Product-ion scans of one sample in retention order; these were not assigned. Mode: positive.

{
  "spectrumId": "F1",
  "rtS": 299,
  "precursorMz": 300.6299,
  "peaks": [[93.0674, 411], [140.1462, 400], [159.9983, 389], [165.9667, 400], [171.1241, 500], [179.1173, 466], [181.1019, 488], [186.9962, 555], [193.1618, 466], [194.1700, 389], [197.0483, 444], [202.9024, 389], [206.0959, 444], [211.0455, 366], [212.9194, 477], [223.9952, 389], [230.9274, 466], [235.0669, 488], [236.8769, 455], [237.9195, 488], [243.9188, 444], [244.1320, 988], [248.9334, 533], [250.2698, 511], [252.8109, 500], [252.9217, 599], [253.1338, 400], [254.1830, 411], [255.1823, 999], [256.1861, 455], [257.1937, 599], [262.1457, 544], [298.2094, 522], [298.3170, 511]]
}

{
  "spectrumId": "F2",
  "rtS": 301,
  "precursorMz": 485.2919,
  "peaks": [[199.1525, 578], [202.1746, 541], [217.0146, 470], [223.0966, 421], [230.2522, 518], [236.1607, 481], [274.0004, 518], [284.8828, 505], [287.7151, 470], [304.0960, 698], [304.2592, 385], [319.2391, 445], [337.2490, 806], [338.2595, 541], [354.0474, 457], [355.2618, 481], [356.2717, 566], [382.8362, 397], [412.2906, 650], [413.2775, 999], [413.3123, 470], [420.8238, 433], [424.2317, 397], [430.2958, 686], [431.0724, 662], [431.3058, 409], [432.1764, 481], [447.4149, 541], [448.2976, 554], [459.5151, 470], [462.0401, 481], [467.3216, 421], [470.2559, 433], [474.5605, 505], [483.1842, 397], [483.2422, 421]]
}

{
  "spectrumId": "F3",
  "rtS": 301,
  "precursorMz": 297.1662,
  "peaks": [[101.9526, 376], [123.0439, 559], [129.9968, 394], [135.1204, 522], [159.1159, 330], [165.9001, 293], [181.9789, 440], [184.1089, 999], [186.9119, 183], [194.0425, 422], [196.1080, 238], [204.9204, 101], [212.9176, 321], [219.8769, 358], [233.1333, 422], [235.8855, 192], [236.8893, 458], [264.1217, 330], [280.2958, 165], [281.0861, 458], [294.9099, 532]]
}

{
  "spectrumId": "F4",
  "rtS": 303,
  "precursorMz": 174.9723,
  "peaks": [[94.9006, 358], [96.0792, 403], [106.9317, 495], [115.0023, 367], [119.0131, 348], [120.9512, 275], [124.9767, 293], [126.9469, 422], [138.9553, 467], [142.0175, 394], [156.9611, 825], [158.0608, 330], [170.9551, 467], [174.9747, 999]]
}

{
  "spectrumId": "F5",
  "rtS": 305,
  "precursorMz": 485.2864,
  "peaks": [[130.9790, 196], [169.0838, 156], [233.1880, 205], [243.9127, 236], [292.9035, 165], [303.1458, 174], [334.1313, 174], [337.2565, 205], [338.2582, 143], [354.3920, 227], [375.2066, 174], [377.1136, 183], [385.1099, 245], [388.8764, 161], [411.2028, 254], [412.2807, 999], [413.2938, 178], [422.0209, 170], [424.1456, 165], [424.7443, 178], [424.8378, 174], [428.8602, 187], [430.2901, 473], [431.2957, 192], [432.9877, 219], [446.8675, 156], [448.3036, 156], [457.0779, 161], [465.6536, 183], [467.0720, 281], [470.2820, 205], [472.6979, 165], [473.2520, 196], [477.5743, 236], [481.1825, 143], [483.1929, 361]]
}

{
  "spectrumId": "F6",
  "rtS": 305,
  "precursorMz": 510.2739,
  "peaks": [[109.0994, 777], [197.1350, 721], [212.0994, 592], [250.1660, 611], [272.8813, 537], [278.1705, 796], [279.1141, 537], [280.1924, 721], [281.1361, 592], [289.0501, 537], [296.1142, 703], [309.1985, 999], [326.8334, 833], [337.2455, 518], [339.2258, 629], [341.2119, 444], [343.1743, 500], [347.1493, 666], [352.3342, 721], [377.8251, 629], [389.2180, 592], [390.8414, 462], [392.0976, 684], [412.8511, 500], [414.0693, 962], [420.7829, 647], [427.8221, 629], [434.8368, 684], [439.8106, 999], [446.9267, 574], [455.2287, 684], [456.2400, 981], [474.2614, 481], [475.2675, 462], [508.2703, 721], [508.3717, 518]]
}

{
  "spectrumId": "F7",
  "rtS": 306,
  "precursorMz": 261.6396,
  "peaks": [[130.0898, 783], [131.0017, 766], [135.1111, 716], [140.0533, 999], [148.1010, 716], [150.0621, 733], [154.9319, 966], [164.9733, 699], [177.0747, 683], [185.8927, 883], [199.0846, 716], [210.1155, 733], [223.0549, 683], [223.1203, 683], [223.1530, 716], [223.9207, 899], [226.9224, 866], [227.9264, 799], [227.9865, 816], [240.9067, 799], [243.7882, 916], [244.9350, 949], [245.9435, 749], [253.1116, 749], [256.9543, 850]]
}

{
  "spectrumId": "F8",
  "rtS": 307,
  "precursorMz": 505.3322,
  "peaks": [[58.0191, 38], [133.1038, 35], [141.0185, 34], [158.0935, 66], [177.1068, 44], [211.9896, 43], [227.1853, 51], [241.1421, 31], [250.9824, 48], [251.1937, 51], [265.1128, 52], [266.0859, 60], [272.1228, 31], [301.2156, 47], [302.3774, 40], [320.2468, 33], [331.0103, 54], [350.2830, 35], [361.1198, 41], [387.0659, 35], [402.0488, 39], [410.0540, 41], [429.2195, 36], [436.5117, 45], [438.8477, 45], [443.2407, 44], [468.2349, 37], [477.8274, 45], [486.1645, 37], [486.2612, 59], [492.0232, 42], [498.0279, 40], [498.3122, 42], [502.4572, 35], [503.3454, 33], [505.3336, 999]]
}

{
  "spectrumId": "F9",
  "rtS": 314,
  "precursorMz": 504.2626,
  "peaks": [[135.0397, 57], [146.1025, 70], [158.9907, 72], [196.0191, 102], [197.9494, 109], [208.0984, 66], [223.0970, 79], [228.9859, 70], [231.9106, 81], [241.1545, 66], [279.1566, 53], [280.1563, 58], [282.1687, 90], [296.0497, 75], [303.1948, 96], [324.8400, 81], [356.6518, 77], [363.9697, 58], [371.2238, 74], [373.2898, 77], [390.3346, 68], [391.3301, 79], [407.2657, 75], [426.9506, 68], [447.1210, 55], [465.2465, 53], [466.2043, 57], [468.2392, 89], [473.2831, 68], [475.9758, 98], [486.2527, 181], [487.2668, 58], [489.3383, 70], [492.2926, 64], [501.0084, 62], [504.2659, 999]]
}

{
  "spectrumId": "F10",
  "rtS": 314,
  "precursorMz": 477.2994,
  "peaks": [[144.0815, 310], [163.1255, 333], [198.1118, 279], [220.9321, 287], [224.1476, 341], [235.1284, 240], [244.8964, 256], [250.1759, 287], [262.1366, 279], [278.1079, 310], [278.1411, 294], [319.2396, 434], [337.2497, 240], [337.3046, 271], [345.1688, 248], [358.7824, 318], [360.8098, 395], [363.1841, 341], [364.8588, 325], [365.9697, 263], [389.9061, 271], [406.4066, 364], [412.2759, 480], [413.2841, 999], [413.3656, 380], [414.2806, 271], [416.8042, 263], [419.0706, 356], [424.2523, 426], [424.7819, 349], [430.2907, 666], [435.2568, 318], [459.3452, 248], [466.3032, 271], [470.2672, 480], [473.2658, 248]]
}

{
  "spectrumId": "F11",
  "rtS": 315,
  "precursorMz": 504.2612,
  "peaks": [[148.1233, 264], [161.1211, 157], [169.0817, 117], [183.0792, 203], [192.1100, 198], [203.0704, 157], [277.1068, 152], [278.8557, 157], [286.1078, 284], [305.0139, 264], [311.8123, 162], [338.1463, 188], [339.1682, 304], [348.8881, 183], [349.1223, 117], [350.8463, 147], [352.8773, 157], [365.9169, 208], [366.1873, 218], [393.0768, 177], [410.7965, 132], [413.2691, 177], [413.3459, 193], [434.0541, 183], [443.2079, 259], [460.2651, 142], [460.3019, 152], [463.8101, 157], [472.2711, 177], [486.2486, 314], [487.2586, 137], [488.2740, 172], [498.6640, 172], [501.3344, 127], [502.4758, 172], [504.2646, 999]]
}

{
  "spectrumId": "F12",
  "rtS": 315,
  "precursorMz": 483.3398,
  "peaks": [[131.0865, 276], [149.0938, 309], [153.0938, 406], [155.1149, 357], [158.0862, 309], [171.1090, 341], [207.1380, 357], [209.1451, 333], [210.0182, 341], [213.1609, 357], [215.9552, 374], [268.9151, 333], [269.1273, 471], [273.0565, 366], [283.1529, 309], [292.9078, 333], [303.1467, 317], [304.1872, 357], [307.2008, 333], [310.2397, 300], [318.1919, 309], [319.2472, 284], [321.0991, 333], [337.2528, 999], [338.0109, 333], [338.2488, 374], [360.8670, 333], [368.8773, 317], [370.8065, 325], [370.8831, 536], [373.2019, 333], [396.8504, 422], [401.1760, 268], [406.2508, 374], [461.0324, 276], [481.2612, 300]]
}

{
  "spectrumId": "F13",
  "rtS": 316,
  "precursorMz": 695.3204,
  "peaks": [[135.0537, 319], [168.0971, 401], [173.1379, 98], [177.0461, 303], [187.0131, 319], [215.1369, 254], [223.1715, 328], [237.1779, 352], [259.0300, 147], [288.9189, 287], [337.1624, 303], [361.2753, 344], [374.1443, 270], [376.8093, 188], [382.3155, 262], [401.8697, 279], [429.9708, 319], [432.1693, 410], [437.1843, 213], [443.1951, 221], [454.2580, 410], [457.9604, 328], [481.9744, 180], [532.4769, 287], [533.2712, 221], [534.2788, 246], [550.8195, 319], [561.6675, 156], [564.8229, 213], [566.6929, 246], [569.1973, 147], [597.3100, 229], [598.9260, 131], [627.3360, 237], [632.7214, 311], [695.3245, 999]]
}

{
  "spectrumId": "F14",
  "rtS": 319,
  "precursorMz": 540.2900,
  "peaks": [[60.0917, 231], [130.0495, 231], [135.1163, 425], [153.0594, 261], [159.1190, 268], [217.0183, 246], [235.1305, 291], [246.2380, 410], [262.2531, 999], [266.8825, 336], [273.0566, 253], [284.8940, 365], [286.1282, 306], [293.2181, 283], [296.9379, 276], [297.1608, 276], [311.2644, 261], [340.3607, 298], [357.0398, 425], [375.2080, 320], [379.8681, 403], [382.1096, 231], [386.9218, 239], [404.4814, 283], [412.9133, 350], [419.8867, 306], [420.8090, 350], [423.8521, 246], [425.2136, 268], [448.0104, 358], [484.9288, 365], [515.2312, 231], [537.2739, 239], [537.3431, 306], [538.2800, 231], [538.3632, 268]]
}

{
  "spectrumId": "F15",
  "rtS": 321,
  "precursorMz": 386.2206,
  "peaks": [[89.9831, 121], [98.0381, 252], [104.0089, 257], [154.9461, 175], [164.1796, 189], [167.0380, 223], [183.0641, 340], [183.0720, 165], [183.0798, 242], [201.0802, 999], [202.0815, 131], [203.1155, 165], [207.9893, 175], [208.8858, 204], [217.1117, 150], [219.0884, 708], [220.0932, 189], [221.1185, 141], [223.9003, 170], [224.1208, 126], [237.1036, 349], [238.9619, 209], [240.9350, 271], [260.1121, 150], [277.1462, 121], [283.0420, 131], [293.0641, 228], [302.1144, 281], [302.8725, 136], [307.0294, 141], [334.2810, 126], [341.0323, 252], [342.0365, 271], [353.2582, 170], [364.9233, 155], [383.3276, 131]]
}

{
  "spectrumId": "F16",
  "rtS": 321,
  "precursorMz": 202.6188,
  "peaks": [[96.9435, 430], [100.9824, 318], [112.9308, 261], [116.9831, 430], [123.0154, 458], [128.9801, 103], [135.0397, 187], [139.0049, 355], [141.9607, 420], [157.0891, 84], [183.0738, 476], [200.7708, 177], [201.0813, 999]]
}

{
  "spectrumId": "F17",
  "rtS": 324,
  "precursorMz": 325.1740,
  "peaks": [[119.0434, 365], [119.0911, 419], [123.0814, 301], [135.0857, 344], [140.1474, 183], [151.0707, 408], [155.0548, 516], [159.0832, 279], [172.0470, 440], [179.1066, 408], [183.0382, 419], [183.9927, 365], [195.1197, 505], [201.0836, 892], [219.0865, 387], [227.0169, 387], [237.1036, 290], [240.0703, 301], [249.8795, 193], [263.8984, 247], [265.0604, 387], [268.1771, 311], [271.1447, 376], [278.9776, 365], [279.3501, 376], [283.0849, 999], [285.0473, 387], [309.3033, 311], [318.9829, 408]]
}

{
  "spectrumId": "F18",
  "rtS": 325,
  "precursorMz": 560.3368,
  "peaks": [[104.1122, 711], [105.1138, 999], [140.1427, 474], [255.1168, 525], [259.1349, 423], [260.1290, 457], [263.1294, 711], [264.9988, 576], [267.0993, 660], [267.1643, 542], [283.0180, 660], [284.0300, 626], [288.9349, 779], [291.1891, 626], [320.2639, 440], [322.0330, 762], [323.1412, 626], [329.2016, 847], [345.1273, 660], [350.8674, 457], [351.9456, 745], [358.0921, 457], [362.9975, 559], [370.7745, 440], [379.8704, 914], [381.8630, 847], [407.3211, 694], [410.8475, 626], [440.9131, 677], [444.9594, 660], [446.1358, 796], [452.8239, 948], [514.8812, 474], [518.2740, 440], [518.9493, 542], [521.8279, 592]]
}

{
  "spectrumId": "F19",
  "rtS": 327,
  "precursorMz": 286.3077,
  "peaks": [[92.0220, 129], [100.9562, 387], [105.0321, 430], [106.0852, 634], [118.9716, 999], [120.9554, 451], [124.0770, 204], [143.0224, 107], [158.0956, 505], [158.8999, 236], [163.0589, 462], [172.1122, 344], [174.0997, 376], [180.0908, 387], [184.0736, 440], [189.0374, 301], [192.9985, 333], [198.0441, 64], [199.0733, 97], [200.8098, 451], [201.0722, 451], [211.0917, 440], [213.0917, 129], [216.1006, 344], [216.9440, 290], [219.0894, 376], [220.0892, 365], [225.0090, 483], [225.0896, 107], [226.9208, 311], [231.8918, 236], [233.9512, 408], [237.0975, 333], [251.1205, 483], [270.2768, 322], [272.9398, 354]]
}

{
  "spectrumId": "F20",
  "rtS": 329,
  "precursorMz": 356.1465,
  "peaks": [[129.0230, 569], [138.0280, 516], [147.0326, 741], [150.0331, 505], [150.0939, 999], [152.9852, 516], [158.9981, 483], [161.1360, 494], [177.0088, 516], [177.0454, 526], [182.0355, 537], [183.0466, 483], [185.0853, 516], [188.0442, 526], [203.1069, 559], [216.7804, 752], [217.0421, 505], [219.0574, 559], [228.0564, 913], [229.0513, 537], [239.0910, 537], [241.8627, 537], [248.0961, 730], [266.1086, 763], [270.8929, 612], [272.1129, 677], [275.0495, 763], [276.1345, 719], [280.9763, 516], [293.0533, 634], [311.0642, 537], [313.9734, 559], [336.8074, 516], [342.0805, 505], [348.1554, 623], [354.2838, 526]]
}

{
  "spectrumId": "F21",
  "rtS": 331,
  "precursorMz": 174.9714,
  "peaks": [[92.9065, 303], [94.8990, 318], [98.0993, 333], [100.9565, 318], [104.0618, 266], [113.0219, 266], [114.8468, 215], [116.9315, 296], [128.0641, 252], [128.9576, 207], [135.0930, 281], [138.9550, 999], [138.9769, 81], [140.9571, 126], [145.0772, 141], [147.9440, 326], [148.9601, 303], [153.9716, 200], [156.9619, 326], [162.1255, 229], [169.8978, 296], [174.9680, 555]]
}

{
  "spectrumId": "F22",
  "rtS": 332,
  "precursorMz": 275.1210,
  "peaks": [[66.9318, 224], [102.0936, 378], [106.0919, 230], [111.0772, 314], [122.1011, 262], [129.0163, 230], [131.0006, 531], [131.0840, 224], [134.0724, 243], [134.9436, 346], [152.9557, 224], [156.0382, 339], [169.8692, 211], [175.0338, 269], [193.0710, 294], [198.9392, 218], [198.9644, 288], [201.1179, 250], [202.0448, 237], [215.0930, 237], [216.1393, 282], [216.9443, 320], [217.9396, 288], [218.9486, 218], [223.0228, 230], [227.0265, 243], [228.2156, 211], [231.9016, 269], [234.9479, 282], [236.9516, 275], [239.9599, 224], [244.9494, 314], [254.9236, 230], [256.2652, 999], [257.2838, 314], [272.9312, 256]]
}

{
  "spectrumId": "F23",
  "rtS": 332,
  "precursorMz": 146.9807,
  "peaks": [[98.9883, 327], [105.9562, 448], [123.9621, 318], [124.9747, 327], [132.0703, 299], [133.0786, 999], [133.9848, 383]]
}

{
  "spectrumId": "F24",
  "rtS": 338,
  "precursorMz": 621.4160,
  "peaks": [[216.9208, 101], [234.0032, 95], [265.1512, 83], [297.1180, 126], [309.1599, 93], [322.8552, 67], [324.1833, 90], [326.2220, 85], [334.2805, 108], [338.1782, 98], [349.1584, 111], [369.1935, 119], [372.8470, 88], [399.2436, 119], [417.0311, 101], [432.7310, 150], [437.1842, 83], [444.8925, 65], [448.3416, 44], [453.8708, 65], [454.3246, 114], [477.2785, 52], [489.1965, 83], [520.2062, 57], [532.9991, 111], [534.7789, 101], [537.0458, 85], [578.2488, 77], [597.0506, 67], [615.4913, 75], [618.2744, 77], [619.3934, 77], [621.4207, 999]]
}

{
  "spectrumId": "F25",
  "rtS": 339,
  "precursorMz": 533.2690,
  "peaks": [[95.0110, 137], [134.9886, 113], [186.9962, 109], [195.0586, 120], [209.0437, 172], [216.0306, 141], [220.1042, 134], [235.1250, 134], [239.1985, 169], [259.0773, 134], [272.0732, 144], [292.0424, 116], [293.1318, 127], [298.0422, 155], [312.8560, 176], [320.1893, 116], [321.1552, 134], [331.0605, 113], [331.1221, 141], [347.1753, 162], [354.8306, 155], [359.0609, 176], [359.9364, 113], [372.8586, 120], [375.8855, 162], [391.1838, 141], [392.7640, 116], [393.8336, 165], [409.6867, 113], [430.8864, 134], [461.0609, 123], [461.4161, 176], [473.3083, 200], [525.9510, 144], [531.0161, 137], [533.2679, 999]]
}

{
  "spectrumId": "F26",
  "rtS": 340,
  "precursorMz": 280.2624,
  "peaks": [[111.0707, 272], [117.0669, 242], [130.9767, 414], [133.0646, 999], [139.1244, 404], [141.0561, 61], [143.9619, 242], [145.0984, 333], [147.0638, 313], [150.0309, 444], [153.9910, 515], [184.1116, 394], [185.1717, 121], [190.8810, 404], [194.9113, 434], [199.9394, 424], [200.9256, 242], [221.1537, 363], [232.8599, 353], [234.9511, 363], [247.0936, 333], [262.1297, 383], [280.2592, 303]]
}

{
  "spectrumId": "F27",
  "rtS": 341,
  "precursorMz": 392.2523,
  "peaks": [[48.0176, 423], [91.0568, 434], [95.0927, 640], [101.0565, 619], [108.0854, 803], [119.0858, 510], [122.0989, 413], [133.1039, 434], [134.1000, 423], [135.1091, 630], [136.9360, 456], [147.1244, 521], [149.0270, 597], [185.1396, 478], [193.0738, 413], [195.0673, 445], [208.1990, 543], [212.9674, 467], [214.9704, 434], [238.0214, 521], [242.1725, 478], [256.8721, 434], [260.2253, 434], [262.2532, 999], [263.2496, 402], [268.8920, 478], [270.0224, 554], [276.1929, 586], [279.1213, 456], [289.2030, 423], [306.1792, 391], [326.8701, 521], [343.3446, 521], [353.1573, 478], [368.8311, 402], [389.2656, 858]]
}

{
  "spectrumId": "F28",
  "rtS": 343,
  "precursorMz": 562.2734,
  "peaks": [[76.0536, 95], [87.0862, 97], [184.0690, 93], [185.0340, 81], [207.0808, 85], [262.2524, 102], [263.1230, 81], [265.0070, 366], [265.1360, 73], [266.0053, 91], [280.2601, 65], [283.0209, 999], [283.0894, 219], [285.0317, 73], [285.2300, 67], [285.3006, 75], [287.0848, 116], [318.1388, 102], [337.2394, 81], [346.1945, 87], [350.1310, 102], [390.1309, 89], [394.2262, 91], [448.3980, 106], [452.1230, 87], [477.9197, 100], [493.5971, 81], [501.7669, 79], [504.3606, 77], [507.9877, 79], [516.2753, 69], [525.0266, 71], [527.2225, 75], [536.9786, 71], [544.2623, 89], [560.3292, 69]]
}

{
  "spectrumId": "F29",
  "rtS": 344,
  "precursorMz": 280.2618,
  "peaks": [[86.9543, 539], [98.0579, 444], [109.1018, 476], [125.0025, 761], [131.0842, 619], [140.9194, 428], [149.0282, 539], [176.9879, 238], [177.1574, 650], [178.9048, 634], [187.1438, 619], [196.1225, 999], [197.1179, 523], [198.1261, 174], [198.9365, 491], [200.9262, 555], [203.0279, 602], [206.9002, 698], [210.1255, 523], [211.1387, 365], [215.0903, 539], [219.0961, 602], [232.9425, 951], [238.1599, 698], [248.1028, 412], [278.1581, 507]]
}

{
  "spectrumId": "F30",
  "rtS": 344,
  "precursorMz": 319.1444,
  "peaks": [[122.1034, 258], [133.0696, 282], [135.0514, 282], [140.0654, 258], [148.0869, 298], [182.9903, 250], [194.9813, 282], [197.9104, 322], [198.9618, 338], [199.0994, 258], [201.1237, 282], [206.9432, 234], [207.1356, 226], [209.1245, 354], [209.1493, 999], [223.2757, 411], [227.0566, 266], [233.1218, 258], [234.8877, 379], [242.1108, 330], [250.1919, 250], [259.0749, 250], [262.1788, 532], [263.1271, 411], [267.0026, 258], [270.0782, 306], [270.9228, 628], [273.2176, 193], [291.9174, 306], [303.2749, 201], [313.1457, 322], [316.3288, 185], [317.1382, 226], [317.2516, 97], [317.3367, 314]]
}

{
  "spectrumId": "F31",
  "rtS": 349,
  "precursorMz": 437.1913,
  "peaks": [[123.1166, 285], [137.0543, 428], [156.0377, 520], [156.9689, 347], [175.0358, 520], [180.1067, 520], [181.0428, 510], [185.0523, 336], [197.1148, 438], [199.0311, 377], [208.9657, 398], [210.1817, 347], [210.2047, 326], [230.0073, 449], [232.9415, 530], [299.0218, 357], [303.1298, 306], [303.1973, 418], [315.8445, 357], [323.1466, 459], [329.0641, 520], [333.0258, 347], [337.8082, 428], [342.1790, 408], [343.2291, 316], [350.8932, 377], [360.8730, 377], [365.7744, 449], [378.8001, 560], [380.1843, 398], [391.1911, 336], [398.3806, 377], [404.2016, 296], [417.1972, 408], [435.2769, 336], [437.1904, 999]]
}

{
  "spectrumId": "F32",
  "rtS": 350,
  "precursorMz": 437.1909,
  "peaks": [[97.0297, 382], [109.0684, 398], [137.0570, 351], [150.0916, 351], [156.9668, 258], [160.0388, 297], [189.1720, 258], [223.0464, 484], [239.1095, 343], [264.1253, 219], [277.0136, 273], [277.1167, 242], [278.9050, 250], [279.1976, 312], [286.9833, 367], [289.9208, 445], [290.1378, 265], [293.1731, 359], [297.0229, 336], [303.1219, 289], [304.1172, 297], [308.1394, 336], [310.1656, 336], [337.1802, 351], [361.0441, 414], [361.2899, 343], [364.2316, 250], [369.2591, 281], [371.1781, 304], [392.8552, 328], [403.2109, 406], [423.8470, 234], [426.8271, 234], [434.3271, 226], [435.3232, 289], [437.1909, 999]]
}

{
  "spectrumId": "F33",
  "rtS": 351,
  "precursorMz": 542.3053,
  "peaks": [[152.9927, 282], [157.0842, 314], [175.1076, 298], [177.0885, 322], [183.0441, 411], [190.9420, 346], [219.0607, 524], [237.1105, 242], [240.0710, 370], [245.0492, 395], [264.2702, 999], [266.1479, 346], [266.2875, 258], [273.1451, 290], [276.0706, 282], [276.1235, 322], [277.1431, 274], [282.2760, 314], [283.0992, 362], [285.1490, 387], [293.0542, 338], [295.2320, 274], [297.1639, 330], [298.2801, 346], [303.1154, 306], [314.9620, 370], [318.2485, 306], [320.1545, 403], [325.0735, 314], [348.0036, 370], [356.6596, 362], [363.8447, 282], [383.1682, 330], [393.8702, 266], [425.3486, 258], [537.4624, 250]]
}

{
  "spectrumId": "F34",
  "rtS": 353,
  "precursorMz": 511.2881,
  "peaks": [[94.0725, 478], [105.0691, 563], [108.0522, 478], [109.1059, 410], [120.0881, 418], [121.1032, 401], [134.1067, 435], [141.0687, 897], [145.0991, 726], [149.1348, 999], [159.1161, 999], [161.1409, 487], [169.0994, 452], [171.1190, 948], [174.1394, 470], [175.1486, 410], [176.1703, 401], [187.0589, 470], [191.1424, 427], [197.1299, 717], [204.1463, 401], [215.1770, 487], [217.1675, 418], [220.9407, 470], [239.1734, 743], [242.1934, 410], [256.0366, 435], [257.1921, 649], [263.0573, 470], [266.1538, 495], [275.1988, 410], [330.0077, 401], [341.3113, 418], [351.2668, 410], [352.8278, 401], [356.1404, 418]]
}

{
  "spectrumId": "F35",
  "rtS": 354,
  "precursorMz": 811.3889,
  "peaks": [[163.0566, 221], [185.0662, 299], [225.1138, 263], [249.2352, 209], [261.1253, 257], [271.1581, 180], [280.2559, 257], [288.9318, 263], [303.2568, 227], [313.2787, 180], [331.2816, 305], [339.0463, 155], [351.2070, 221], [414.1829, 233], [437.1976, 185], [449.2567, 269], [453.1547, 168], [478.0922, 155], [489.2760, 221], [511.1400, 209], [534.3052, 174], [584.1606, 185], [604.8721, 180], [636.7415, 150], [641.9653, 155], [696.3435, 275], [698.3303, 174], [699.8353, 191], [700.3566, 257], [714.9377, 239], [715.3325, 203], [750.3947, 275], [757.9266, 197], [771.3720, 161], [809.2720, 221], [811.3977, 999]]
}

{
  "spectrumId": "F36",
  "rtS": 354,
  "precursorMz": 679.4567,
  "peaks": [[105.0710, 105], [113.0957, 102], [117.0691, 113], [131.0815, 107], [135.0858, 113], [135.1135, 107], [146.0518, 110], [149.1323, 121], [161.1266, 123], [162.1328, 110], [165.1192, 147], [178.1677, 105], [189.1116, 107], [201.1571, 100], [204.1064, 123], [240.1630, 105], [243.2130, 241], [244.2041, 139], [259.2056, 110], [261.2268, 189], [262.2198, 100], [280.2859, 139], [335.2713, 163], [338.2186, 110], [351.2563, 107], [353.2638, 115], [400.0475, 107], [412.3379, 107], [415.2894, 102], [420.3096, 107], [438.1927, 115], [461.0952, 113], [497.3075, 107], [521.4919, 157], [677.3933, 176], [679.4611, 999]]
}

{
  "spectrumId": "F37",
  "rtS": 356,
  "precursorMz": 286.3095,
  "peaks": [[98.9744, 607], [121.1023, 529], [122.0965, 431], [135.1159, 460], [140.9238, 333], [148.0213, 264], [150.0818, 362], [154.0751, 372], [175.8007, 59], [184.9580, 519], [185.1258, 323], [189.0049, 450], [197.1184, 343], [198.9361, 999], [199.9311, 470], [208.0724, 323], [209.0900, 362], [212.0474, 343], [221.0118, 323], [225.1558, 333], [237.1012, 343], [239.0756, 294], [244.9149, 411], [244.9367, 401], [261.8593, 323], [266.8427, 206], [268.2524, 362]]
}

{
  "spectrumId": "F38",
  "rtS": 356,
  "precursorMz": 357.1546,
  "peaks": [[55.9786, 381], [94.8831, 348], [115.0237, 329], [121.1045, 289], [131.0019, 467], [146.0206, 302], [149.0206, 348], [149.1324, 270], [155.0848, 309], [156.0363, 605], [161.0753, 394], [164.0137, 302], [171.0826, 283], [182.0388, 394], [183.0438, 296], [191.0335, 375], [195.0115, 270], [200.0465, 289], [206.1075, 283], [213.1647, 302], [215.0665, 329], [219.0524, 559], [228.0616, 375], [257.0365, 329], [261.9140, 335], [276.1287, 999], [276.8578, 302], [277.1347, 545], [288.0800, 270], [297.1703, 348], [300.2214, 375], [311.0671, 552], [312.0717, 270], [312.8739, 276], [314.2166, 315], [318.9052, 270]]
}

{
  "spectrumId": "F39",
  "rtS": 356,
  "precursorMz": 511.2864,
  "peaks": [[59.0531, 408], [91.0586, 384], [96.0909, 400], [107.0511, 376], [119.0848, 352], [121.0979, 320], [133.0988, 368], [135.1166, 839], [147.1194, 999], [159.1151, 536], [161.1322, 583], [163.1482, 887], [164.1743, 431], [171.1139, 376], [175.1573, 336], [191.1095, 344], [215.1808, 440], [241.0554, 344], [241.1949, 344], [258.0790, 320], [259.1980, 639], [263.0641, 480], [277.1824, 368], [284.0640, 448], [300.0766, 448], [320.3391, 328], [327.3160, 328], [344.0876, 616], [347.1701, 767], [348.6680, 336], [358.1642, 376], [430.2095, 503], [430.8537, 360], [459.1017, 376], [509.2207, 344], [509.3030, 567]]
}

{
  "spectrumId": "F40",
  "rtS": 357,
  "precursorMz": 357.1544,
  "peaks": [[117.0755, 264], [127.0433, 207], [128.0728, 202], [131.0033, 207], [140.0250, 277], [147.0348, 475], [156.0379, 871], [157.0265, 224], [158.9947, 660], [159.0281, 220], [161.1308, 211], [163.1148, 211], [170.9966, 216], [177.0457, 224], [190.0488, 246], [195.1072, 414], [205.1057, 220], [219.0546, 453], [227.0291, 233], [228.0570, 797], [235.0427, 242], [237.0620, 651], [244.0278, 233], [268.1302, 260], [275.0458, 334], [276.1292, 757], [276.1659, 246], [286.9055, 238], [293.0546, 999], [297.1392, 269], [310.9439, 251], [311.0641, 374], [315.1609, 282], [335.1581, 216], [348.1526, 216], [357.1558, 673]]
}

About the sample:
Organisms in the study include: Acropora, Porites
Mass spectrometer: maXis
Preparation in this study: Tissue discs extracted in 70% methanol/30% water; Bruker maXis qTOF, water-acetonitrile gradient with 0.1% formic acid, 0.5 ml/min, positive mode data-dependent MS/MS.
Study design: Coral holobionts on remote reef islands were sampled along transects across the interface with competing algae or other corals. Samples A to E run from coral, through the interaction zone, into the competitor. The study tests how self versus non-self interactions change the coral metabolome.
Sample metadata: method: maXis qTOF positive mode; material: coral or algae tissue disc; extract: 70% methanol; transect sample: E; setting: Flint island
Data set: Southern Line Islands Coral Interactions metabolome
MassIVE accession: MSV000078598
